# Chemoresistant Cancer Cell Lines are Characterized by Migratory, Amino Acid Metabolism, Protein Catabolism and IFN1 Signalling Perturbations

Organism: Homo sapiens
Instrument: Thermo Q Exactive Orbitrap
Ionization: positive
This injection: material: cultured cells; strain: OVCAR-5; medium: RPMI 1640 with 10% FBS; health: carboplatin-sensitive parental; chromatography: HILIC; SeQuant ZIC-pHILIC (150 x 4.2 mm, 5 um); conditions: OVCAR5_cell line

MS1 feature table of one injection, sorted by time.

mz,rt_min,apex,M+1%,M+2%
621.0684,20.16,8.1e5,-,-
144.9375,20.16,7.0e5,-,-
712.0770,20.16,5.8e5,-,-
621.5691,20.18,2.0e6,-,-
828.0886,20.20,1.3e6,-,-
766.7758,20.20,1.1e6,-,-
175.1192,20.20,8.4e5,-,-
710.6491,20.20,6.3e5,-,-
828.5894,20.20,6.2e5,-,-
360.0326,20.21,1.7e6,18,-
144.9980,20.21,1.3e6,-,-
243.1581,20.21,8.8e5,35,-
705.9385,20.21,7.7e5,-,-
257.1517,20.21,6.0e5,-,-
234.0771,20.23,2.1e6,-,-
344.0583,20.23,9.8e5,-,-
285.7428,20.23,5.8e5,-,-
710.3634,20.24,1.8e6,-,-
828.4220,20.24,1.5e6,-,-
712.0058,20.24,6.3e5,-,-
351.2502,20.26,1.5e6,-,-
144.9666,20.26,8.7e5,-,-
993.5046,20.26,5.7e5,-,-
621.3186,20.27,2.4e6,-,-
369.2494,20.27,2.3e6,24,-
621.4437,20.27,2.0e6,-,-
828.2566,20.27,1.3e6,-,-
185.1285,20.27,1.2e6,23,-
617.6974,20.27,8.3e5,-,-
710.0776,20.29,2.6e6,-,-
711.9350,20.29,6.4e5,-,-
179.1283,20.29,6.3e5,-,-
710.2205,20.30,2.3e6,-,-
475.3257,20.30,1.4e6,-,-
357.2496,20.30,1.3e6,19,-
710.5068,20.30,1.1e6,-,-
374.2366,20.32,2.2e6,-,-
621.1932,20.32,1.7e6,-,-
993.7043,20.33,7.6e5,-,-
701.4929,20.33,7.5e5,-,-
144.9276,20.35,9.3e5,-,-
621.6943,20.38,1.2e6,-,-
146.9850,20.40,1.7e6,-,-
709.9346,20.41,3.0e6,-,-
621.8185,20.41,7.7e5,-,-
244.8784,20.43,7.5e5,-,-
160.1809,20.44,7.1e5,-,-
709.6476,20.47,1.2e6,-,-
766.8556,20.50,5.6e5,-,-
144.9626,20.55,1.0e6,-,-
139.0181,20.60,9.0e5,-,-
128.9536,20.60,8.9e5,-,-
617.9481,20.63,1.2e6,-,-
164.9816,20.66,1.3e6,19,-
242.8804,20.68,6.3e5,-,-
97.9915,20.69,7.9e5,-,-
351.7518,20.71,7.1e5,-,-
162.9846,20.75,2.0e6,-,-
145.0269,20.82,5.5e5,-,-
712.0790,20.83,1.1e6,-,-
141.1136,20.91,1.6e6,-,-
498.4016,20.94,5.8e5,-,-
712.0764,20.96,7.2e5,-,-
166.9803,20.99,8.3e5,-,-
617.8225,21.06,6.5e5,-,-
252.1631,21.11,1.1e6,24,-
144.9626,21.14,1.2e6,-,-
133.0801,21.14,6.3e5,-,-
146.9604,21.14,5.7e5,-,-
177.0612,21.16,5.7e5,-,-
344.1848,21.17,1.5e6,22,-
134.0944,21.17,5.7e5,-,-
177.0870,21.19,1.6e6,-,-
265.1871,21.19,9.1e5,-,-
155.0791,21.20,2.2e6,-,-
145.0022,21.24,1.1e6,-,-
144.9600,21.24,8.5e5,-,-
617.9474,21.24,7.8e5,-,-
106.0865,21.27,7.5e5,-,-
344.1456,21.27,6.2e5,-,-
145.0020,21.33,1.1e6,-,-
144.9668,21.38,6.1e5,-,-
161.1285,21.44,3.1e6,8,-
144.9978,21.45,7.7e5,-,-
97.9915,21.47,7.5e5,-,-
621.1925,21.53,6.8e5,-,-
97.9915,21.55,7.1e5,-,-
144.9629,21.58,1.2e6,-,-
145.0056,21.58,9.6e5,-,-
145.0016,21.63,8.4e5,-,-
142.9481,21.67,8.3e5,-,-
145.0064,21.69,5.8e5,-,-
97.9915,21.74,7.2e5,-,-
189.1347,21.81,1.1e6,-,-
710.2206,21.81,1.0e6,-,-
97.9915,21.83,6.7e5,-,-
358.2006,21.91,7.6e5,18,-
169.0948,21.94,1.0e6,-,-
155.1271,21.97,2.9e6,-,-
97.9915,22.16,6.8e5,-,-
